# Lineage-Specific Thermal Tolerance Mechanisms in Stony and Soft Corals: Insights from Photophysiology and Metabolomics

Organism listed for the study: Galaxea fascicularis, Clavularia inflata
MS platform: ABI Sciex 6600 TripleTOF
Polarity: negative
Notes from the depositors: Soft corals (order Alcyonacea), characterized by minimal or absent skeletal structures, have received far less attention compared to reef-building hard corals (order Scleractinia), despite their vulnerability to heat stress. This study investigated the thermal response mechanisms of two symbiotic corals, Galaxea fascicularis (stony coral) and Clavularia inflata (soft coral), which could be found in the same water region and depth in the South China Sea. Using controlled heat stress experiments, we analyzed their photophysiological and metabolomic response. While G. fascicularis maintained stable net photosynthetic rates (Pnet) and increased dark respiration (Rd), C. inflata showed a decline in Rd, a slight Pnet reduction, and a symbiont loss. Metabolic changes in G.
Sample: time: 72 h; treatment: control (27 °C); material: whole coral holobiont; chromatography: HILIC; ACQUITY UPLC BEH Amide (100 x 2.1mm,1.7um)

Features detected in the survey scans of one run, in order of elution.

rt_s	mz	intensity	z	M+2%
87	1045.538	1.9e6	-	-
87	73.029	1.8e6	-	-
87	310.971	1.7e6	-	-
87	1075.577	1.2e6	-	-
87	320.062	1.2e6	-	-
87	735.386	1.0e6	-	-
87	1050.572	7.8e5	1	-
87	115.076	7.6e5	-	-
87	787.460	7.4e5	-	-
87	813.548	7.1e5	-	-
88	912.634	9.8e6	-	-
88	733.380	8.3e6	-	-
88	91.030	5.6e6	-	-
88	1047.553	3.2e6	1	-
88	328.079	3.2e6	-	-
88	136.005	1.6e6	-	-
88	761.411	1.4e6	-	-
88	278.078	1.4e6	-	-
88	378.265	1.0e6	-	-
88	491.334	1.0e6	-	-
88	125.007	9.6e5	-	-
88	261.186	8.0e5	-	-
88	185.000	8.0e5	-	-
89	129.019	9.4e6	1	-
89	914.641	2.0e6	-	-
89	399.105	1.2e6	-	-
89	180.016	6.8e5	-	-
89	854.564	5.0e6	1	-
89	681.350	1.3e6	-	-
89	748.537	1.1e6	-	-
89	866.563	9.6e5	1	-
89	411.311	9.5e5	-	-
89	99.926	7.4e5	-	-
89	136.052	6.5e5	-	-
90	304.068	1.2e7	1	-
90	393.301	4.7e6	1	-
90	734.383	3.5e6	-	-
90	735.534	2.1e6	-	-
90	375.291	1.6e6	-	-
90	181.016	8.1e5	-	-
90	517.342	1.1e7	1	-
90	736.539	6.4e6	1	19
90	490.331	3.4e6	-	-
90	211.098	1.5e6	-	-
90	404.120	1.5e6	-	-
90	277.057	1.1e6	-	-
90	722.523	1.0e6	-	-
90	447.135	1.0e6	-	-
90	271.057	8.8e5	-	-
90	420.142	7.1e5	-	-
91	197.082	4.8e6	-	-
91	421.273	3.7e6	1	-
91	151.040	3.3e6	-	-
91	211.134	1.0e6	-	-
91	86.001	9.7e5	-	-
91	152.035	7.9e5	-	-
91	239.056	7.5e5	-	-
91	125.097	7.3e5	-	-
92	200.057	6.0e6	-	-
92	249.036	4.4e6	-	-
92	153.031	3.7e6	-	-
92	629.195	2.1e6	-	-
92	327.233	1.8e6	-	-
92	566.347	1.7e6	-	-
92	603.251	1.7e6	1	-
92	350.205	1.3e6	-	-
92	179.035	9.6e5	-	-
92	328.972	8.3e5	-	-
92	556.215	7.3e5	-	-
92	80.965	5.7e6	-	-
92	319.067	4.0e6	-	-
92	137.036	3.7e6	-	-
92	169.087	2.7e6	-	-
92	408.142	2.1e6	-	-
92	303.160	1.9e6	-	-
92	250.072	1.7e6	-	-
92	281.176	1.2e6	-	-
92	188.021	9.2e5	-	-
92	331.106	7.4e5	-	-
93	400.144	4.7e6	1	-
93	285.073	4.1e6	-	-
93	870.625	1.0e6	-	-
93	123.020	1.0e6	-	-
93	206.022	9.2e5	-	-
93	222.018	8.8e5	-	-
93	210.041	8.3e5	-	-
93	177.990	8.1e5	-	-
93	380.110	7.7e5	-	-
93	552.330	7.4e5	-	-
93	187.026	7.3e5	-	-
93	148.040	6.6e5	-	-
94	177.041	4.3e6	-	-
94	539.290	3.3e6	-	-
94	230.103	3.2e6	-	-
94	359.223	1.5e6	-	-
94	341.085	1.2e6	-	-
94	165.092	8.5e5	-	-
94	839.495	7.9e5	-	-
94	462.300	6.6e6	-	-
94	108.009	1.6e6	-	-
